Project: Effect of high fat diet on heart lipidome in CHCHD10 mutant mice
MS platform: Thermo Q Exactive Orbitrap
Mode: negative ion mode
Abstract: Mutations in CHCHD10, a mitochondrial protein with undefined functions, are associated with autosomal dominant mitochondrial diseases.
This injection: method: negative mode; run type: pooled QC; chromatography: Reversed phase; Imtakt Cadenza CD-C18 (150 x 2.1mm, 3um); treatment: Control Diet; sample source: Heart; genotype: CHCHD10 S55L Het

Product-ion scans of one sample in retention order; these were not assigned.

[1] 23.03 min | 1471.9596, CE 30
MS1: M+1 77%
mass_to_charge = [85.8636, 152.8544, 152.9957, 168.9554, 279.2328, 281.2480]
rel_int = [56, 74, 332, 66, 999, 116]

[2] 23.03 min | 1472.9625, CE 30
mass_to_charge = [78.9590, 111.8544, 126.1437, 152.9958, 279.2332, 280.2362, 281.2494, 383.8310, 546.2728, 594.2425, 602.2031, 657.7837, 781.5475]
rel_int = [241, 59, 61, 351, 999, 81, 83, 65, 73, 87, 64, 69, 78]

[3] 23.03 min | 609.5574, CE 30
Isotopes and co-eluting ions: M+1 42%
mass_to_charge = [57.9800, 69.8786, 135.9136, 155.8150]
rel_int = [785, 928, 999, 994]

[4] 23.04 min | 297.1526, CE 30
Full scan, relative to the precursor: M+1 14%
mass_to_charge = [67.0819, 73.8847, 132.9852, 180.9591, 297.1533]
rel_int = [24, 28, 28, 29, 999]

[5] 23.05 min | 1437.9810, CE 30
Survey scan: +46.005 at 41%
mass_to_charge = [75.0008, 78.9591, 106.1470, 152.9960, 263.1807, 267.2326, 279.2326, 333.2655, 800.4390, 980.2615]
rel_int = [210, 367, 214, 461, 289, 414, 999, 249, 305, 301]

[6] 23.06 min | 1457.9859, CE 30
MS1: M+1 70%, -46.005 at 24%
mass_to_charge = [58.9305, 78.9587, 127.1251, 152.9958, 175.1181, 222.0858, 279.2332, 280.2364, 281.2486, 352.7057, 638.7648, 807.9857, 951.8049, 1427.9308]
rel_int = [183, 403, 182, 351, 242, 206, 999, 311, 251, 222, 236, 253, 238, 261]

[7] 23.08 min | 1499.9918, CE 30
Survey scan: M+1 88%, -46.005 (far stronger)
mass_to_charge = [55.9328, 78.0930, 78.9588, 86.9631, 88.9279, 152.9956, 180.1014, 279.2333, 281.2492, 305.2490, 390.3746, 415.2252, 519.5164, 578.2492, 635.0767, 776.6695, 1202.7233]
rel_int = [44, 47, 263, 63, 54, 622, 69, 999, 450, 63, 86, 100, 63, 63, 60, 63, 66]

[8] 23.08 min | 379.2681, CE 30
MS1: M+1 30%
mass_to_charge = [51.0040, 100.9173, 204.9922, 227.2525, 271.7095, 333.2635]
rel_int = [182, 189, 236, 221, 228, 999]

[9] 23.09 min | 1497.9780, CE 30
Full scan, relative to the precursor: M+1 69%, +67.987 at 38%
mass_to_charge = [78.9589, 116.0385, 116.0789, 139.0184, 152.9957, 279.2331]
rel_int = [193, 85, 86, 97, 472, 999]

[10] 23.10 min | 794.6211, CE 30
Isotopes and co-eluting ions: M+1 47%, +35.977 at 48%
mass_to_charge = [52.0243, 148.9926, 178.8858, 219.0662, 254.7572, 779.5940, 794.6143]
rel_int = [145, 185, 184, 427, 190, 999, 266]

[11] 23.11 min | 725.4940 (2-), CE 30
mass_to_charge = [52.4526, 57.8361, 66.8190, 71.3120, 91.8061, 104.4465, 113.1740, 152.9958, 168.7407, 179.5912, 181.4653, 279.2328, 280.2381, 281.2490, 387.5745, 657.6716, 831.3100, 1154.5978, 1389.1715]
rel_int = [40, 51, 46, 50, 270, 53, 53, 246, 57, 52, 57, 999, 82, 896, 72, 65, 75, 81, 74]

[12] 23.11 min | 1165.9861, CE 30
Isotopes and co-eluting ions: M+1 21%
mass_to_charge = [107.9963, 120.9207, 260.9297, 333.2950, 524.4278, 530.4619]
rel_int = [797, 806, 927, 772, 999, 854]

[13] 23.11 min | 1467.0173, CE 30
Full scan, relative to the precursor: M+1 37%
mass_to_charge = [57.9005, 59.0355, 71.0060, 78.9588, 111.0220, 152.9957, 279.2330, 280.2357, 281.2471, 295.2673, 461.8448, 466.3067]
rel_int = [60, 66, 77, 307, 80, 531, 999, 305, 125, 115, 92, 96]

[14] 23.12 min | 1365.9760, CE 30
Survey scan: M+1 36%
mass_to_charge = [65.7958, 67.5860, 71.1305, 91.8055, 92.4235, 131.1794, 139.0354, 230.6492, 282.5563, 293.0717, 627.0066]
rel_int = [651, 475, 587, 999, 594, 763, 637, 663, 632, 793, 675]

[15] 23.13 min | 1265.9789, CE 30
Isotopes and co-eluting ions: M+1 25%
mass_to_charge = [120.9415, 173.1810, 221.2496, 545.8266, 608.3667, 779.3597, 912.8494, 1160.8164, 1258.7107]
rel_int = [752, 682, 665, 753, 957, 999, 813, 779, 784]

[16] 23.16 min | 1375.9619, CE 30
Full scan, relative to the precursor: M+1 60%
mass_to_charge = [51.0806, 78.9587, 110.0611, 152.9955, 227.2023, 255.2340, 281.2471, 482.1538, 1340.2705]
rel_int = [166, 251, 196, 462, 999, 496, 538, 248, 327]

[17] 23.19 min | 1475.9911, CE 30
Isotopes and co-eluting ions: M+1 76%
mass_to_charge = [78.9588, 152.9957, 279.2329, 280.2370, 281.2486, 305.2487, 415.2255]
rel_int = [280, 511, 999, 111, 280, 154, 105]

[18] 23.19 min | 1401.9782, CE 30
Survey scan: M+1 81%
mass_to_charge = [78.9590, 96.9698, 152.9959, 227.2007, 253.2173, 255.2329, 255.2594, 256.2376, 279.2333, 281.2483, 391.2239, 671.4554]
rel_int = [307, 38, 538, 75, 246, 999, 47, 38, 192, 435, 78, 39]

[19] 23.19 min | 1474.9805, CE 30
mass_to_charge = [78.9589, 96.9692, 152.9957, 206.8232, 268.2630, 279.2329, 280.2367, 281.2484, 282.2549, 305.2484, 305.8597, 431.9315, 449.1587, 538.5764, 674.1171, 726.9855, 1104.3074, 1462.0879]
rel_int = [245, 38, 448, 36, 34, 999, 201, 226, 34, 145, 34, 34, 37, 32, 40, 31, 37, 39]

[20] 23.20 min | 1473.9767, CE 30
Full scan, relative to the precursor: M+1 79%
mass_to_charge = [78.9589, 96.9694, 152.9958, 279.2327, 280.2357, 281.2485, 305.2489, 415.2261, 467.1712, 1331.9445]
rel_int = [212, 49, 340, 999, 45, 137, 157, 60, 31, 34]

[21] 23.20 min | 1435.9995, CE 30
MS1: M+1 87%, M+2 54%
mass_to_charge = [63.0761, 78.9588, 83.9777, 152.9959, 267.2687, 279.2326, 403.2589, 410.1761]
rel_int = [171, 999, 191, 816, 258, 827, 378, 266]

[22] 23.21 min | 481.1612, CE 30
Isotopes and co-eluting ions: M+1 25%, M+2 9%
mass_to_charge = [61.0617, 152.9007, 202.7688, 325.6855, 347.1769, 361.8262, 409.3105, 461.2950]
rel_int = [126, 285, 135, 171, 723, 139, 999, 297]

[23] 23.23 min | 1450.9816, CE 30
mass_to_charge = [78.9590, 96.9694, 152.9957, 279.2328, 280.2364, 281.2484, 282.2518, 415.2258, 433.2355, 697.4814]
rel_int = [273, 41, 492, 999, 212, 323, 48, 92, 36, 40]

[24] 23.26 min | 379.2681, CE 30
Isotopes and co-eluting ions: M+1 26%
mass_to_charge = [81.9031, 311.1681, 330.1043, 333.2628]
rel_int = [509, 566, 603, 999]

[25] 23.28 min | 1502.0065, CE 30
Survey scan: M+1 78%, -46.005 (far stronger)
mass_to_charge = [55.2708, 73.9066, 78.9587, 91.8087, 112.1449, 116.6453, 125.1065, 139.3337, 151.3654, 152.9959, 168.2114, 279.2331, 281.2474, 360.7240, 367.2815, 890.0469, 1078.3273, 1184.3527, 1236.0033, 1348.3573]
rel_int = [115, 145, 234, 938, 156, 123, 125, 128, 136, 707, 143, 999, 276, 146, 175, 159, 165, 153, 226, 187]

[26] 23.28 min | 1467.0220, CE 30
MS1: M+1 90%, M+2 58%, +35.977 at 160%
mass_to_charge = [56.0878, 78.9591, 148.1835, 152.9961, 249.7567, 279.2332, 428.9129, 879.1974, 1445.5232]
rel_int = [227, 558, 255, 573, 310, 999, 292, 264, 327]

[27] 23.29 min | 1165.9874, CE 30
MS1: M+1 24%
mass_to_charge = [66.8823, 70.9684, 127.1303, 200.0684, 270.9335, 490.8497, 724.3937, 781.4600, 988.8783]
rel_int = [555, 605, 631, 622, 679, 714, 972, 780, 999]

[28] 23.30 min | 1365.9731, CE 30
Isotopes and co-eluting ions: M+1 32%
mass_to_charge = [88.3872, 91.8078, 241.3451, 258.6190, 261.5147, 300.8285, 565.5891, 1006.0203]
rel_int = [481, 999, 626, 518, 523, 583, 641, 778]

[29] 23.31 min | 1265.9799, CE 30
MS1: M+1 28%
mass_to_charge = [61.9333, 82.0684, 82.9558, 223.0779, 269.0609, 335.8653, 446.9987, 661.1518, 681.9937, 789.5178]
rel_int = [755, 730, 816, 744, 697, 885, 999, 930, 919, 907]

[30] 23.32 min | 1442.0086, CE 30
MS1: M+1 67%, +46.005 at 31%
mass_to_charge = [52.0810, 75.0244, 78.9591, 130.0199, 152.9957, 193.1410, 234.2921, 264.8148, 267.2327, 269.1736, 269.2477, 274.9304, 279.2332, 281.2480, 443.0324, 647.4545, 1362.6108]
rel_int = [157, 207, 327, 214, 449, 213, 224, 212, 258, 242, 296, 208, 424, 999, 291, 268, 251]
